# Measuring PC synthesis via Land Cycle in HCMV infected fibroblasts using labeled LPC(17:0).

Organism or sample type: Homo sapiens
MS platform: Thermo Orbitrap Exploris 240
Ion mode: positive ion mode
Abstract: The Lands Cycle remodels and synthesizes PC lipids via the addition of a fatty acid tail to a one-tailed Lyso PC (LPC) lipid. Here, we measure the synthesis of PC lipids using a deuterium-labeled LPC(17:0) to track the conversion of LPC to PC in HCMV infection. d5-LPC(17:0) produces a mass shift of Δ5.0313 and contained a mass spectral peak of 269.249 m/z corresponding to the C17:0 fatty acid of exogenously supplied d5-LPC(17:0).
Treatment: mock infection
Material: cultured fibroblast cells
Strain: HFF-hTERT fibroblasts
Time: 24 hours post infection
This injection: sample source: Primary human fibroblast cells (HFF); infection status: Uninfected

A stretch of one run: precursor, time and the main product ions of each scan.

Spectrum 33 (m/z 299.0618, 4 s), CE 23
54.967:32 64.015:33 64.017:38 72.893:34 104.990:32 119.928:36 136.818:38 281.052:35 299.062:100

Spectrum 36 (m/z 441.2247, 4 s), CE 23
68.982:5 115.082:5 203.219:5 206.009:7 229.961:5 441.225:100

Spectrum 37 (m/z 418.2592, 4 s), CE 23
64.978:81 66.877:100 110.634:90 113.208:82 114.528:82 156.284:88 165.452:95 167.225:89 246.887:93

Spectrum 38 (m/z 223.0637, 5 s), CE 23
72.000:10 88.002:11 99.851:11 165.938:9 223.064:100

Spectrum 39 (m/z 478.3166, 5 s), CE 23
116.845:89 124.912:100 150.076:71 205.853:77 206.893:79 334.681:82 381.728:78 403.651:80 424.178:72

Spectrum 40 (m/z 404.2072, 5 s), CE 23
51.390:84 60.144:87 65.362:85 70.160:90 142.340:87 187.210:87 226.465:84 308.343:85 380.379:100

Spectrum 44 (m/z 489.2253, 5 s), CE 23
93.899:8 171.007:8 213.001:9 339.344:9 340.281:9 489.225:100

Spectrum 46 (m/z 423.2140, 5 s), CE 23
57.901:8 102.909:8 155.182:8 352.344:8 405.232:8 423.214:100

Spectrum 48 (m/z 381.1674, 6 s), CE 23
192.910:8 193.789:9 196.083:8 286.946:8 370.232:8 381.167:100

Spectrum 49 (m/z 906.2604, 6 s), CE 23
107.967:49 154.812:43 173.122:43 182.157:50 202.088:80 216.016:48 355.072:77 359.029:78 429.089:100 737.949:50

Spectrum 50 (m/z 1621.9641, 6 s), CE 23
191.505:8 220.675:7 249.541:8 284.792:9 389.676:7 525.437:8 549.039:8 966.552:7 1621.967:100

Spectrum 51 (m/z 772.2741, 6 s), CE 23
205.057:64 248.901:73 295.105:100 336.231:71 456.538:61 690.747:68

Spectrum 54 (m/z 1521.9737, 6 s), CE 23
264.332:7 288.300:7 350.018:7 375.717:7 652.090:8 1491.151:9 1521.972:100

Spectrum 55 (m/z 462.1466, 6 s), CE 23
82.036:91 201.226:86 213.121:100 284.289:99 350.216:98

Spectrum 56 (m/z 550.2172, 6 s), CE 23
63.985:96 72.958:88 75.991:93 76.892:89 119.874:100 130.166:98 144.113:98 153.153:92 199.076:98 361.894:93

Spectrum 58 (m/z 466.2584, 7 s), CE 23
59.293:90 76.904:84 94.148:97 145.667:92 151.743:85 176.336:100 209.437:100

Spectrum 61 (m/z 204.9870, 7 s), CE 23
53.950:10 66.014:10 88.978:19 204.987:100

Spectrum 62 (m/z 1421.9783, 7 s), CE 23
524.612:7 597.633:6 1278.850:8 1344.865:7 1421.979:100

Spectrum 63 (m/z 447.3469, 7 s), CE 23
77.916:95 118.100:82 128.895:100 201.036:84 204.189:81 381.008:85

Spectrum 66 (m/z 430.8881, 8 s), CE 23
54.002:28 62.088:30 361.027:100

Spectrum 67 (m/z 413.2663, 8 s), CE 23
101.978:18 148.841:17 169.866:19 200.049:16 206.906:17 221.182:16 270.166:17 344.367:17 413.266:100

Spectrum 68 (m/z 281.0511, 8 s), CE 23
61.453:34 61.758:32 125.683:34 180.846:30 204.710:32 232.423:35 255.928:30 281.051:100

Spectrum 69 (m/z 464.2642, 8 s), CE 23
55.683:90 80.786:93 81.280:94 94.732:99 124.096:100

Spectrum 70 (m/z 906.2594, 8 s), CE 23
102.845:86 115.449:98 217.434:95 364.716:91 416.841:100 477.373:96

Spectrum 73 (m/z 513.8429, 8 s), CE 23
58.501:93 229.407:92 433.269:100

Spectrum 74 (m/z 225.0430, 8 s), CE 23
60.923:20 63.082:17 65.961:19 66.993:18 75.057:18 77.899:22 106.946:18 225.043:100

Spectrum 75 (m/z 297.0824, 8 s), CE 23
87.571:88 96.353:91 100.280:92 184.033:100 254.555:88

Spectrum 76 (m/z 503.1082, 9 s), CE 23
62.075:19 149.045:28 167.055:29 206.191:18 281.050:29 299.062:100 321.873:18 338.092:18 359.026:20 415.035:50

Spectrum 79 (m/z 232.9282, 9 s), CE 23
226.855:100

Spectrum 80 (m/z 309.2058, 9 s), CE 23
71.881:79 75.959:85 81.875:80 81.950:92 131.056:83 171.975:100

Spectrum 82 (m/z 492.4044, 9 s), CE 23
60.002:77 69.894:91 74.006:81 104.110:100 165.927:87 172.120:84

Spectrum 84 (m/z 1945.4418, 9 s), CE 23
169.271:78 177.953:75 179.511:79 247.313:71 270.533:78 352.366:87 440.188:100 511.362:93 521.483:79 578.836:82

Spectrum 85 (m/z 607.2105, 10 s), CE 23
133.832:86 175.953:85 210.055:87 239.095:100 372.993:81 508.342:85 513.278:78 556.825:77 591.132:98 603.873:83

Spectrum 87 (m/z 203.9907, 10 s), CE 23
87.981:19 203.991:100

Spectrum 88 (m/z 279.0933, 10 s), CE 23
50.018:11 53.570:11 61.497:11 86.630:12 103.685:13 107.366:11 115.357:13 219.838:11 279.093:100

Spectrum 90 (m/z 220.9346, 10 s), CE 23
56.513:25 65.288:28 90.456:27 90.977:100 94.402:27 104.633:25 123.341:33 129.381:26 141.417:27 166.428:27

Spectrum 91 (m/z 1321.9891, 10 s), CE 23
142.096:13 241.737:12 262.978:12 263.915:15 721.113:14 791.605:14 872.713:13 1321.982:100

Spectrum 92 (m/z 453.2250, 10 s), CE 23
74.933:46 90.062:45 252.931:62 309.172:47 453.224:100

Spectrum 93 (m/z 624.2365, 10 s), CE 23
113.069:86 155.067:100 196.913:96 337.904:96 349.002:92

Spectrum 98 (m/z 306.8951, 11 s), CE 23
58.964:64 62.944:67 80.104:71 90.115:62 98.951:63 99.101:61 131.943:62 202.066:100 278.978:63 289.246:66

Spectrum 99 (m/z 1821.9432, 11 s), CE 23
153.244:32 203.085:100 203.209:32 410.639:30 755.478:31 1821.953:92

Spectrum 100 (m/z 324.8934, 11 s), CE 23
104.870:100 124.026:84 142.168:95 168.114:97

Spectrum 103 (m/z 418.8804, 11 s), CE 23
86.015:94 137.846:97 173.163:89 187.116:93 202.841:100

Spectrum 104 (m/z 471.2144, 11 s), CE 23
50.985:33 63.899:31 91.115:33 208.155:37 220.958:34 379.985:44 384.052:35 462.711:39 471.214:100

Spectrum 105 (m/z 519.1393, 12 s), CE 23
56.893:52 88.979:62 106.981:58 155.065:55 158.883:47 299.062:100 304.712:53 463.230:62 512.624:51

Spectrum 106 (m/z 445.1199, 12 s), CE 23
78.896:34 104.085:30 112.131:32 154.846:30 249.774:32 349.884:35 359.029:100

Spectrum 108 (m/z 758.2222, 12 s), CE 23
167.056:9 221.085:12 239.095:19 281.051:27 299.062:100 355.070:38 359.029:33 415.037:36 429.089:55 503.108:47

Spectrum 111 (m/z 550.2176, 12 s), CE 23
88.081:76 114.955:76 206.061:87 247.236:100 278.181:85 371.276:87 400.844:93

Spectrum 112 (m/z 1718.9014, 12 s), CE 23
244.443:84 305.762:89 1278.274:93 1343.925:96 1636.724:100

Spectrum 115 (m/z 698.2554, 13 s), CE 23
77.102:25 143.003:24 191.244:23 221.085:55 239.095:100 295.103:50 326.357:22 369.122:75 640.122:29

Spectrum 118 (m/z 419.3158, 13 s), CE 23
88.978:100 192.031:81 198.952:82 289.698:86

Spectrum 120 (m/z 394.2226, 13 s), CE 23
158.097:23 160.938:22 201.014:25 203.085:100 286.935:21 292.855:22 300.031:21 348.255:22

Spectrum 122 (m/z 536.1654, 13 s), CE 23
97.992:18 149.045:25 203.209:19 218.046:20 239.095:18 281.051:46 299.062:100 313.368:18 415.038:50 503.108:33

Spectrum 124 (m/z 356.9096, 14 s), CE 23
73.047:84 91.057:100 287.009:65 293.688:63 341.072:57

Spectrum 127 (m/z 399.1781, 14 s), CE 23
52.033:3 94.870:2 157.127:2 161.119:3 171.898:2 267.978:2 399.178:100

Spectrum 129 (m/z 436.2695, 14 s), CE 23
71.969:87 80.067:91 167.093:100 243.949:72 298.824:82

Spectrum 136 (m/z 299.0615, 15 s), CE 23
70.997:49 101.868:42 106.144:57 148.156:47 224.189:48 299.062:100

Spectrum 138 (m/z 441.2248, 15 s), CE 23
242.247:5 430.657:4 441.224:100

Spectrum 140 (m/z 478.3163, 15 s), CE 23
54.917:94 63.048:82 99.125:100 145.980:89 172.840:87 324.893:84 421.729:98

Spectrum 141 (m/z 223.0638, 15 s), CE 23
64.046:9 111.050:9 142.850:8 223.064:100

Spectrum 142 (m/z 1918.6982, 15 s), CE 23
203.788:84 234.661:89 246.102:98 277.490:81 401.853:88 449.306:96 477.494:100 855.751:90 1441.012:87

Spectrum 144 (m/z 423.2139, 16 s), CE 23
115.100:7 304.862:9 396.018:7 423.214:100

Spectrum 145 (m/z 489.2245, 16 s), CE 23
86.862:8 102.066:9 144.057:9 188.100:8 400.985:11 470.355:9 489.225:100

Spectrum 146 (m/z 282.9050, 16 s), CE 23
56.008:91 78.918:95 185.965:83 208.155:100

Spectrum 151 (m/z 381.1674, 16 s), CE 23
81.931:7 83.967:6 93.105:6 135.055:6 140.096:7 173.958:6 206.804:6 381.167:100

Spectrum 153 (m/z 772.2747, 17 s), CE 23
174.085:76 188.171:84 239.095:78 369.122:100

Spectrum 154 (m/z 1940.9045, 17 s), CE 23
150.923:78 390.142:75 406.439:88 413.567:93 590.969:74 591.133:73 642.509:70 1092.970:100 1347.089:80 1698.785:89

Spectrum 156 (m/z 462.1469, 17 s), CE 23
53.564:78 68.782:93 70.680:84 140.391:100 174.555:83 215.664:89 265.336:79 284.164:91 431.530:86

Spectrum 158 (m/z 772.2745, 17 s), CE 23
107.967:100 126.477:71 161.453:71 248.523:73 274.538:79 611.411:69

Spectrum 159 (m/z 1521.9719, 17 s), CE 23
184.142:7 184.655:6 262.468:8 381.952:8 411.525:7 494.677:7 1521.968:100

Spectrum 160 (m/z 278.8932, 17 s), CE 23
103.100:95 106.128:92 108.126:81 147.885:100

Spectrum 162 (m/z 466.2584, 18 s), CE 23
86.889:96 90.095:83 201.069:97 204.019:78 218.166:100 380.165:85

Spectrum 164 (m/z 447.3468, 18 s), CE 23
54.769:97 64.259:89 65.697:83 82.771:78 90.833:84 138.487:84 183.559:82 208.346:80 220.072:79 235.514:100

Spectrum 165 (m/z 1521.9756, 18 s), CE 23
161.341:82 179.397:82 186.577:79 207.964:84 376.098:90 435.995:79 783.924:83 1010.072:86 1311.125:91 1500.474:100

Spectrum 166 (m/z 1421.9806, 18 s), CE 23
414.042:8 417.728:9 791.142:10 885.401:9 1249.995:11 1421.979:100

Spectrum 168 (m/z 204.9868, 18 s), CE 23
76.921:10 88.978:16 187.914:10 204.987:100

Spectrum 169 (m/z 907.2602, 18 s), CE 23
103.999:83 209.819:98 326.205:100 408.315:94

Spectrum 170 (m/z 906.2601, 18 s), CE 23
102.096:32 271.304:35 355.071:100 359.029:40 429.089:99 489.403:33 766.210:38 797.675:38

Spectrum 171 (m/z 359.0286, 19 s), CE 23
87.873:73 116.128:71 119.094:67 229.099:67 238.127:74 293.694:74 293.926:100

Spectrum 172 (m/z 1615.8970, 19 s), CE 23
163.634:85 299.810:69 304.270:83 313.777:66 317.759:73 421.345:66 676.920:86 1351.723:100

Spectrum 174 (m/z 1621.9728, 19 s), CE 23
295.668:12 335.999:10 359.377:10 461.807:11 1107.183:13 1621.962:100

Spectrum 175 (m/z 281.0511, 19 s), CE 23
53.438:30 61.374:31 74.161:32 81.213:31 113.344:32 114.322:32 129.748:30 225.616:32 248.994:36 281.051:100

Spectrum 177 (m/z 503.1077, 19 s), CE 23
100.086:19 149.045:47 156.052:19 166.878:23 167.056:34 281.051:49 299.062:100 344.979:32 349.166:22 415.036:70

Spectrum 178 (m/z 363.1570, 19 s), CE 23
84.046:19 197.041:18 208.912:22 212.166:23 233.054:37 240.001:17 248.089:19 260.313:18 324.187:17 363.157:100

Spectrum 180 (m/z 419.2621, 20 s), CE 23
60.632:95 61.461:92 90.848:92 109.695:88 115.961:98 135.489:100 150.185:97 163.370:86 177.492:82 379.014:99

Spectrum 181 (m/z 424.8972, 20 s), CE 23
53.899:100 63.006:94 115.093:98

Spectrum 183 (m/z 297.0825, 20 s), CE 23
62.969:100 133.891:97 136.065:99 207.847:91

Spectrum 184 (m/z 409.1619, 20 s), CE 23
72.102:24 210.164:20 318.793:26 409.161:100

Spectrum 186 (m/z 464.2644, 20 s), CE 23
83.041:99 163.996:100 195.865:91 338.875:89 362.030:93

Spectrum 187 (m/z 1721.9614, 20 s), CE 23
284.999:27 290.317:30 365.085:26 666.798:27 735.365:29 781.938:31 931.608:28 1721.967:100

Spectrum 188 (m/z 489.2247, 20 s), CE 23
54.996:71 65.099:75 66.890:85 76.043:81 85.994:80 102.881:65 110.010:71 124.970:72 413.455:100

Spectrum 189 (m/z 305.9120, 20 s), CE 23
67.970:93 164.156:80 195.801:87 257.291:100

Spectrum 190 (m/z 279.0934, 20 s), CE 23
88.978:19 106.005:13 179.067:15 279.094:100

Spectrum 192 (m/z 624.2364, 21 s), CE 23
84.994:52 88.978:64 96.097:60 221.084:100 239.094:78 295.104:86 333.746:54 382.449:56 430.882:53

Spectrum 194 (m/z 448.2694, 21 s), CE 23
51.285:87 63.828:92 69.144:100 100.151:87

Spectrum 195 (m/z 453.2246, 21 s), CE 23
69.993:35 90.030:31 93.989:37 179.101:36 272.232:35 299.072:38 343.047:33 453.225:100

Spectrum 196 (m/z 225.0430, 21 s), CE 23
145.120:18 225.043:100

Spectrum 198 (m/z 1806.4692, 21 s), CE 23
154.718:68 185.251:74 202.066:100 253.603:86 356.780:73 846.964:77 1422.195:88

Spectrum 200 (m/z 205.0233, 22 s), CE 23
57.048:11 84.916:10 88.978:17 167.050:10 205.023:100

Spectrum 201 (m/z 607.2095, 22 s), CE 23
67.959:67 111.928:58 239.095:100 297.118:65
